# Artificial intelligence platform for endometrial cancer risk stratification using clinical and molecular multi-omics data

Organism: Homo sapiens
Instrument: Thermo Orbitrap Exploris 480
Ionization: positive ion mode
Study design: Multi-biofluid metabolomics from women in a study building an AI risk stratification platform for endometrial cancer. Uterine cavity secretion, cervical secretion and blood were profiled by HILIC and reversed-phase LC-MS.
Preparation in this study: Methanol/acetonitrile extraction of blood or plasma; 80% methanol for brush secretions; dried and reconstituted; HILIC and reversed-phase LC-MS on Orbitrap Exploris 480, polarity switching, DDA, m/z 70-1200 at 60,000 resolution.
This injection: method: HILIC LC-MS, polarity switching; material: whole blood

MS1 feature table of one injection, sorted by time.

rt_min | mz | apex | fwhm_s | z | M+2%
7.54 | 511.097 | 7.4e5 | 5 | - | -
7.54 | 480.927 | 7.4e5 | 9 | - | -
7.54 | 489.115 | 6.0e5 | 5 | - | -
7.54 | 378.939 | 5.8e5 | 7 | - | -
7.55 | 494.968 | 1.7e6 | 10 | 1 | -
7.55 | 500.985 | 1.6e6 | 9 | 1 | -
7.55 | 472.986 | 1.5e6 | 11 | 1 | -
7.55 | 356.913 | 1.3e6 | 19 | - | -
7.55 | 280.092 | 9.8e5 | 10 | - | -
7.55 | 284.973 | 8.0e5 | 11 | - | -
7.55 | 429.022 | 7.8e5 | 10 | - | -
7.55 | 163.045 | 6.0e5 | 33 | - | -
7.56 | 180.904 | 2.0e6 | 31 | - | -
7.56 | 522.967 | 9.8e5 | 11 | - | -
7.56 | 516.950 | 9.7e5 | 10 | - | -
7.56 | 544.949 | 9.2e5 | 11 | - | -
7.56 | 301.039 | 8.7e5 | 15 | - | -
7.56 | 324.001 | 8.6e5 | 13 | - | -
7.56 | 457.022 | 8.0e5 | 11 | - | -
7.56 | 451.004 | 6.9e5 | 11 | - | -
7.56 | 390.911 | 5.8e5 | 23 | - | -
7.56 | 486.838 | 5.5e5 | 14 | - | -
7.57 | 140.068 | 8.0e5 | 11 | - | -
7.57 | 80.948 | 7.4e5 | 8 | - | -
7.57 | 156.042 | 5.3e5 | 5 | - | -
7.57 | 158.092 | 5.3e5 | 10 | - | -
7.59 | 144.927 | 3.1e6 | 26 | - | -
7.59 | 243.033 | 1.7e6 | 34 | - | -
7.60 | 268.915 | 4.8e6 | 25 | - | -
7.60 | 246.933 | 1.5e6 | 23 | - | -
7.60 | 773.394 | 8.2e5 | 9 | 1 | -
7.60 | 124.937 | 7.4e5 | 31 | - | -
7.60 | 328.936 | 5.4e5 | 21 | - | -
7.61 | 350.918 | 2.2e6 | 23 | - | -
7.61 | 414.872 | 6.7e5 | 23 | - | -
7.63 | 398.840 | 5.3e5 | 26 | - | -
7.64 | 173.078 | 5.9e5 | 43 | - | -
7.66 | 779.840 | 1.5e6 | 4 | 2 | -
7.66 | 768.850 | 6.0e5 | 4 | 2 | -
7.67 | 374.879 | 8.6e5 | 21 | - | -
7.67 | 202.886 | 7.8e5 | 30 | - | -
7.67 | 456.882 | 6.6e5 | 22 | - | -
7.67 | 366.892 | 5.9e5 | 25 | - | -
7.69 | 226.905 | 2.8e6 | 26 | - | -
7.69 | 266.897 | 1.4e6 | 22 | - | -
7.69 | 308.908 | 1.3e6 | 25 | - | -
7.69 | 332.869 | 1.2e6 | 22 | - | -
7.71 | 204.923 | 1.1e6 | 25 | - | -
7.71 | 388.874 | 1.1e6 | 27 | - | -
7.71 | 217.105 | 5.3e5 | 55 | - | -
7.74 | 496.340 | 1.5e6 | 4 | - | -
7.76 | 328.853 | 1.1e6 | 27 | - | -
7.76 | 288.861 | 6.9e5 | 27 | - | -
7.76 | 368.845 | 6.5e5 | 26 | - | -
7.76 | 410.856 | 6.4e5 | 23 | - | -
7.77 | 284.889 | 3.3e6 | 26 | - | -
7.77 | 448.812 | 8.1e5 | 23 | - | -
7.80 | 262.907 | 2.9e6 | 24 | - | -
7.80 | 426.830 | 9.7e5 | 23 | - | -
7.80 | 470.794 | 6.4e5 | 19 | - | -
7.81 | 306.871 | 2.3e6 | 27 | - | -
7.81 | 404.848 | 1.3e6 | 24 | - | -
7.81 | 244.897 | 7.7e5 | 25 | - | -
7.83 | 382.866 | 1.4e6 | 18 | - | -
7.89 | 496.340 | 1.5e6 | 5 | 1 | -
7.89 | 518.322 | 1.3e6 | 5 | - | -
7.89 | 204.123 | 9.6e5 | 7 | - | -
7.89 | 644.494 | 8.6e5 | 5 | - | -
7.89 | 473.345 | 7.4e5 | 7 | - | -
7.89 | 429.319 | 6.8e5 | 5 | - | -
7.89 | 520.340 | 6.6e5 | 5 | - | -
7.90 | 129.066 | 3.5e6 | 57 | 1 | -
7.90 | 132.077 | 1.9e6 | 6 | - | -
7.93 | 131.081 | 9.9e5 | 89 | - | -
7.93 | 776.572 | 5.9e5 | 7 | - | -
7.94 | 600.468 | 8.1e5 | 5 | 1 | -
7.94 | 688.520 | 8.0e5 | 3 | 1 | -
7.94 | 732.547 | 6.8e5 | 3 | - | -
7.94 | 512.416 | 6.5e5 | 5 | - | -
7.99 | 351.188 | 5.7e5 | 7 | - | -
8.02 | 207.972 | 5.1e5 | 20 | - | -
8.03 | 351.213 | 7.1e5 | 8 | 1 | -
8.05 | 293.182 | 5.4e5 | 7 | - | -
8.10 | 295.150 | 2.3e6 | 8 | 1 | -
8.10 | 317.132 | 5.6e5 | 8 | - | -
8.13 | 136.062 | 8.9e5 | 83 | - | -
8.14 | 369.225 | 2.2e6 | 9 | 1 | -
8.19 | 71.060 | 1.9e6 | 31 | - | -
8.21 | 104.107 | 2.6e6 | 4 | - | -
8.21 | 132.077 | 1.7e6 | 3 | - | -
8.21 | 375.008 | 1.5e6 | 3 | 1 | -
8.21 | 204.123 | 1.4e6 | 7 | - | -
8.21 | 367.991 | 8.4e5 | 7 | - | -
8.21 | 140.068 | 6.6e5 | 7 | - | -
8.21 | 187.071 | 5.4e5 | 23 | - | -
8.23 | 128.953 | 6.4e6 | 13 | - | -
8.24 | 291.155 | 1.4e6 | 7 | 1 | -
8.24 | 331.148 | 1.1e6 | 7 | 1 | -
8.24 | 1118.054 | 5.4e5 | 3 | - | -
8.26 | 309.166 | 1.8e6 | 7 | 1 | -
8.27 | 71.060 | 2.0e6 | 3 | - | -
8.31 | 71.060 | 2.0e6 | 25 | - | -
8.36 | 127.098 | 8.9e5 | 74 | - | -
8.36 | 157.170 | 7.3e5 | 29 | - | -
8.37 | 317.056 | 5.2e5 | 92 | - | -
8.40 | 206.055 | 1.2e6 | 25 | - | -
8.41 | 304.162 | 7.3e5 | 6 | - | -
8.51 | 331.045 | 3.7e6 | 4 | 1 | -
8.51 | 128.953 | 3.2e6 | 5 | - | -
8.51 | 114.066 | 2.1e6 | 9 | - | -
8.51 | 132.077 | 2.0e6 | 3 | - | -
8.51 | 204.123 | 1.9e6 | 3 | - | -
8.51 | 353.026 | 1.6e6 | 3 | - | -
8.51 | 315.068 | 1.2e6 | 4 | - | -
8.51 | 375.008 | 7.7e5 | 3 | - | -
8.52 | 104.107 | 2.5e6 | 4 | - | -
8.52 | 86.097 | 5.4e5 | 36 | - | -
8.57 | 102.055 | 3.9e6 | 135 | - | -
8.57 | 689.211 | 1.3e6 | 5 | 1 | -
8.57 | 128.071 | 1.2e6 | 61 | - | -
8.59 | 72.081 | 7.6e5 | 93 | - | -
8.60 | 310.235 | 6.2e5 | 85 | - | -
8.66 | 99.092 | 7.6e5 | 123 | - | -
8.77 | 172.108 | 1.5e6 | 10 | - | -
8.79 | 509.932 | 6.3e5 | 17 | - | -
8.79 | 375.224 | 6.0e5 | 5 | - | -
8.80 | 70.065 | 2.1e6 | 3 | - | -
8.80 | 204.147 | 8.7e5 | 11 | - | -
8.80 | 158.129 | 7.4e5 | 10 | - | -
8.80 | 471.976 | 5.9e5 | 19 | - | -
8.85 | 389.973 | 2.8e6 | 18 | 1 | -
8.85 | 324.001 | 2.7e6 | 18 | - | -
8.85 | 500.081 | 1.1e6 | 9 | - | -
8.85 | 177.061 | 9.4e5 | 9 | - | -
8.85 | 242.642 | 7.2e5 | 6 | 2 | -
8.86 | 367.991 | 2.8e6 | 17 | 1 | -
8.87 | 205.155 | 2.5e6 | 11 | 1 | -
8.87 | 344.014 | 1.2e6 | 16 | 1 | -
8.87 | 258.030 | 1.2e6 | 15 | 1 | -
8.87 | 405.947 | 6.1e5 | 19 | - | -
8.88 | 478.099 | 7.3e5 | 8 | 1 | -
8.90 | 496.339 | 5.3e5 | 15 | - | -
8.92 | 189.135 | 2.7e6 | 9 | - | -
8.95 | 530.788 | 1.0e6 | 10 | 2 | -
8.95 | 613.360 | 5.2e5 | 7 | 2 | -
8.96 | 83.060 | 1.2e6 | 96 | - | -
8.98 | 351.178 | 5.1e5 | 9 | 1 | -
9.01 | 175.129 | 6.5e5 | 3 | - | -
9.01 | 177.123 | 5.6e5 | 13 | - | -
9.02 | 157.108 | 1.1e6 | 12 | - | -
9.02 | 112.087 | 9.3e5 | 14 | - | -
9.03 | 197.101 | 1.4e6 | 9 | 1 | -
9.03 | 179.090 | 7.8e5 | 9 | - | -
9.05 | 175.129 | 5.9e5 | 8 | - | -
9.06 | 546.806 | 5.7e5 | 6 | 2 | -
9.07 | 219.083 | 9.0e5 | 9 | - | -
9.10 | 176.116 | 2.2e6 | 12 | - | -
9.11 | 158.092 | 4.7e6 | 12 | 1 | -
9.11 | 191.139 | 1.4e6 | 11 | 1 | -
9.13 | 514.097 | 9.9e5 | 9 | 1 | -
9.15 | 492.115 | 1.1e6 | 8 | 1 | -
9.15 | 725.405 | 1.1e6 | 5 | 2 | -
9.15 | 252.134 | 8.5e5 | 7 | 1 | -
9.15 | 496.340 | 5.7e5 | 5 | - | -
9.15 | 483.939 | 5.6e5 | 5 | - | -
9.16 | 97.076 | 1.4e6 | 23 | 1 | -
9.17 | 83.060 | 2.4e6 | 8 | - | -
9.17 | 72.081 | 1.4e6 | 58 | - | -
9.17 | 111.092 | 7.6e5 | 18 | - | -
9.17 | 141.102 | 6.7e5 | 11 | - | -
9.17 | 74.060 | 6.6e5 | 43 | - | -
9.17 | 109.076 | 5.8e5 | 28 | - | -
9.18 | 191.077 | 2.5e6 | 9 | 1 | -
9.18 | 90.091 | 2.3e6 | 15 | - | -
9.18 | 144.113 | 1.1e6 | 9 | - | -
9.18 | 172.108 | 8.0e5 | 10 | - | -
9.19 | 129.102 | 2.5e6 | 8 | 1 | -
9.20 | 359.164 | 6.1e5 | 7 | - | -
9.20 | 169.094 | 5.3e5 | 9 | - | -
9.23 | 70.065 | 1.3e6 | 9 | - | -
9.28 | 496.339 | 1.2e6 | 3 | 1 | -
9.32 | 95.060 | 5.1e5 | 58 | - | -
9.36 | 83.060 | 2.7e6 | 15 | - | -
9.36 | 97.076 | 1.7e6 | 23 | - | -
9.36 | 125.071 | 1.0e6 | 62 | - | -
9.36 | 85.076 | 8.0e5 | 147 | - | -
9.36 | 260.197 | 7.4e5 | 9 | - | -
9.36 | 98.097 | 7.4e5 | 11 | - | -
9.36 | 217.105 | 5.2e5 | 28 | - | -
9.36 | 113.071 | 5.1e5 | 67 | - | -
9.37 | 104.071 | 7.9e5 | 58 | - | -
9.43 | 118.086 | 6.2e6 | 58 | 1 | -
9.43 | 162.112 | 3.7e6 | 3 | 1 | -
9.43 | 104.107 | 1.8e6 | 3 | - | -
9.43 | 331.044 | 1.7e6 | 3 | - | -
9.43 | 70.065 | 1.1e6 | 7 | - | -
9.43 | 204.123 | 1.0e6 | 3 | - | -
9.43 | 132.077 | 9.7e5 | 3 | - | -
9.43 | 144.102 | 7.9e5 | 13 | - | -
9.43 | 315.068 | 6.2e5 | 3 | - | -
9.48 | 70.065 | 9.6e5 | 3 | - | -
9.49 | 298.187 | 9.2e5 | 13 | 1 | -
9.50 | 288.004 | 8.5e5 | 46 | - | -
9.56 | 129.066 | 2.8e6 | 9 | 1 | -
9.56 | 246.181 | 2.6e6 | 13 | - | -
9.56 | 191.103 | 7.2e5 | 52 | - | -
9.57 | 156.077 | 5.1e6 | 9 | 1 | -
9.66 | 119.081 | 1.6e6 | 46 | - | -
9.68 | 357.249 | 2.3e6 | 13 | 1 | -
9.69 | 83.060 | 2.0e6 | 49 | - | -
9.72 | 70.065 | 8.0e5 | 3 | - | -
9.82 | 310.201 | 5.1e5 | 52 | - | -
9.86 | 288.254 | 1.7e6 | 45 | 1 | -
9.90 | 244.014 | 7.2e5 | 49 | - | -
9.91 | 208.170 | 3.6e6 | 45 | - | -
9.91 | 237.196 | 6.9e5 | 44 | 1 | -
9.92 | 616.176 | 5.1e6 | 14 | - | -
9.92 | 310.235 | 9.7e5 | 28 | 1 | -
9.95 | 169.134 | 3.1e6 | 45 | 1 | -
9.95 | 617.179 | 2.2e6 | 14 | 1 | -
10.02 | 252.171 | 5.7e5 | 62 | - | -
10.09 | 74.096 | 1.8e6 | 9 | - | -
10.14 | 496.340 | 5.6e5 | 3 | 1 | -
10.32 | 74.096 | 2.5e6 | 11 | - | -
10.38 | 74.096 | 3.1e6 | 4 | - | -
10.79 | 389.973 | 8.2e5 | 20 | 1 | -
10.79 | 130.159 | 5.6e5 | 85 | - | -
10.80 | 128.953 | 1.2e6 | 18 | - | -
10.80 | 144.927 | 1.1e6 | 18 | - | -
10.81 | 160.901 | 8.6e5 | 20 | - | -
10.81 | 83.060 | 5.1e5 | 3 | - | -
10.83 | 84.081 | 1.1e6 | 5 | - | -
10.84 | 347.017 | 1.1e6 | 21 | 1 | 41
10.84 | 367.991 | 7.8e5 | 22 | - | -
10.84 | 324.001 | 7.5e5 | 21 | - | -
10.86 | 346.009 | 2.5e6 | 25 | - | -
10.86 | 302.020 | 1.2e6 | 27 | 1 | -
10.87 | 83.060 | 5.5e5 | 5 | - | -
10.97 | 114.066 | 7.2e5 | 36 | - | -
10.99 | 84.081 | 1.5e6 | 9 | - | -
11.06 | 102.128 | 3.0e6 | 20 | - | -
11.10 | 83.060 | 5.4e5 | 18 | - | -
11.16 | 102.128 | 3.1e6 | 5 | - | -
11.32 | 102.128 | 3.4e6 | 10 | - | -
11.34 | 83.060 | 5.1e5 | 10 | - | -
11.44 | 102.128 | 3.9e6 | 9 | - | -
11.50 | 83.060 | 5.2e5 | 4 | - | -
11.56 | 102.128 | 3.9e6 | 4 | - | -
11.70 | 102.128 | 3.9e6 | 5 | - | -
